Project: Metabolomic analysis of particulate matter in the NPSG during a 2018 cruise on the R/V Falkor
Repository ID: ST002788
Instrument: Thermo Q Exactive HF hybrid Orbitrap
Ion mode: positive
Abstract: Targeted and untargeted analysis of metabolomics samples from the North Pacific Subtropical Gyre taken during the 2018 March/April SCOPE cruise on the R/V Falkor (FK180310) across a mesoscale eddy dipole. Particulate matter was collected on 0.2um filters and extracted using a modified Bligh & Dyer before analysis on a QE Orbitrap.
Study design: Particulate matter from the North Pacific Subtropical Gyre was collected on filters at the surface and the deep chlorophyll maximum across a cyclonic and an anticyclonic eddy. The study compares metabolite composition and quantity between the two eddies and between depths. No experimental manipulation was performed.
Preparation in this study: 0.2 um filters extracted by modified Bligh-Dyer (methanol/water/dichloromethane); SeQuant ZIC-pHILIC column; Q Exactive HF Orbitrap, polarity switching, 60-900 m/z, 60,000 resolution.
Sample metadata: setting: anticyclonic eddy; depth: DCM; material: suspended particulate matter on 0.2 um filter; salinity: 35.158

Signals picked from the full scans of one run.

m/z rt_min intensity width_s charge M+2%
637.796 20.97 1.4e5 9 - -
102.092 20.97 1.2e5 7 - -
181.170 20.98 1.1e5 9 - -
666.321 21.00 1.8e5 19 - -
677.310 21.00 1.3e5 15 - -
748.773 21.01 1.5e5 8 - -
106.046 21.01 1.1e5 4 - -
657.303 21.01 1.0e5 8 - -
444.905 21.01 1.0e5 7 - -
514.834 21.03 2.5e5 19 - -
662.816 21.03 2.1e5 27 - -
779.771 21.03 1.4e5 5 - -
799.780 21.04 1.9e5 4 - -
237.110 21.04 1.8e5 15 - -
697.823 21.04 1.5e5 4 - -
100.025 21.04 1.5e5 19 - -
878.785 21.04 1.5e5 12 - -
504.807 21.04 1.2e5 22 - -
330.877 21.06 2.5e5 17 - -
674.749 21.06 2.4e5 50 - -
245.079 21.06 1.5e5 16 - -
773.757 21.06 1.3e5 7 - -
186.918 21.06 1.3e5 27 - -
506.874 21.06 1.2e5 12 - -
186.912 21.06 1.2e5 9 - -
694.318 21.06 9.4e4 9 - -
714.768 21.07 2.2e5 52 - -
315.937 21.07 1.5e5 15 - -
750.302 21.07 1.5e5 28 - -
128.877 21.07 1.4e5 11 - -
792.295 21.07 1.3e5 8 - -
872.772 21.09 2.2e5 36 - -
129.062 21.09 2.2e5 40 - -
82.014 21.09 1.4e5 6 - -
782.738 21.10 1.3e5 51 - -
316.921 21.10 1.3e5 5 - -
531.833 21.12 2.3e5 26 - -
82.538 21.12 1.4e5 21 - -
629.844 21.12 1.2e5 4 - -
784.743 21.13 1.5e5 9 - -
874.805 21.15 2.2e5 10 - -
609.833 21.15 2.1e5 17 - -
666.821 21.15 1.5e5 6 - -
458.875 21.15 1.4e5 16 - -
635.322 21.15 1.2e5 5 - -
253.962 21.16 2.0e5 25 - -
736.747 21.16 1.9e5 16 - -
809.300 21.16 1.8e5 8 - -
846.749 21.17 1.9e5 25 - -
624.330 21.17 1.8e5 15 - -
132.102 21.17 1.3e5 5 - -
152.949 21.17 1.1e5 14 - -
838.767 21.19 2.0e5 45 - -
841.772 21.19 1.9e5 24 - -
757.790 21.19 1.4e5 8 - -
171.149 21.19 1.2e5 12 - -
477.844 21.20 2.2e5 14 - -
608.777 21.20 2.0e5 36 - -
647.781 21.20 1.9e5 13 - -
209.942 21.20 1.4e5 9 - -
542.319 21.20 1.3e5 9 - -
678.816 21.22 1.9e5 39 - -
673.807 21.22 1.8e5 20 - -
64.987 21.22 1.3e5 5 - -
768.779 21.22 1.1e5 11 - -
245.079 21.23 1.8e5 18 - -
160.965 21.23 1.2e5 5 - -
805.759 21.25 1.9e5 27 - -
129.062 21.25 1.8e5 14 - -
765.743 21.25 1.6e5 14 - -
142.967 21.25 1.1e5 6 - -
332.869 21.26 1.3e5 9 - -
316.921 21.28 1.5e5 11 - -
60.064 21.28 1.1e5 4 - -
629.844 21.29 1.7e5 9 - -
743.758 21.29 1.4e5 6 - -
128.845 21.31 2.2e5 19 - -
147.998 21.31 1.5e5 11 - -
88.113 21.32 1.1e5 5 - -
60.057 21.32 8.8e4 7 - -
594.833 21.34 2.3e5 60 - -
622.859 21.34 1.6e5 14 - -
315.937 21.34 1.6e5 4 - -
761.295 21.35 2.5e5 7 2 -
780.836 21.35 2.2e5 45 - -
881.791 21.35 2.1e5 15 - -
248.931 21.35 2.0e5 22 - -
448.865 21.35 1.8e5 9 - -
82.538 21.35 1.8e5 8 - -
888.740 21.35 1.5e5 9 - -
510.852 21.37 2.4e5 36 - -
666.322 21.37 2.2e5 21 - -
631.815 21.37 1.9e5 9 - -
537.875 21.37 1.4e5 15 - -
334.865 21.37 1.3e5 8 - -
152.071 21.37 1.2e5 11 - -
802.317 21.37 1.1e5 4 - -
845.277 21.38 1.9e5 12 - -
598.843 21.38 1.7e5 11 - -
330.877 21.38 1.5e5 10 - -
358.854 21.38 1.2e5 10 - -
233.991 21.40 1.2e5 7 - -
357.909 21.41 2.5e5 17 - -
773.756 21.41 2.4e5 7 - -
227.296 21.41 2.4e5 16 - -
834.286 21.41 2.1e5 32 - -
506.874 21.41 2.0e5 19 - -
253.932 21.43 2.3e5 51 - -
844.305 21.43 1.4e5 11 - -
589.825 21.43 1.2e5 6 - -
697.822 21.44 2.4e5 15 - -
379.917 21.44 1.4e5 7 - -
616.815 21.44 1.3e5 6 - -
677.313 21.45 2.3e5 24 - -
401.899 21.45 2.1e5 7 - -
129.061 21.45 2.0e5 11 - -
609.834 21.45 2.0e5 11 - -
841.770 21.45 1.8e5 9 - -
455.865 21.45 1.5e5 5 - -
65.014 21.45 1.4e5 14 - -
448.888 21.45 1.1e5 6 - -
792.295 21.47 2.5e5 13 - -
895.785 21.47 2.4e5 5 - -
593.807 21.47 2.3e5 31 - -
846.748 21.47 2.2e5 11 - -
145.980 21.47 2.2e5 11 - -
715.798 21.47 2.0e5 9 - -
865.787 21.47 1.9e5 13 - -
532.834 21.47 1.7e5 22 - -
123.081 21.47 1.5e5 8 - -
275.940 21.48 2.4e5 33 - -
731.763 21.50 2.5e5 15 - -
127.970 21.50 2.3e5 9 - -
746.798 21.50 2.3e5 6 - -
830.779 21.50 2.0e5 5 - -
591.858 21.50 2.0e5 12 - -
166.065 21.50 2.0e5 7 - -
652.765 21.50 1.9e5 5 - -
547.882 21.50 1.4e5 8 - -
97.077 21.53 2.0e5 20 - -
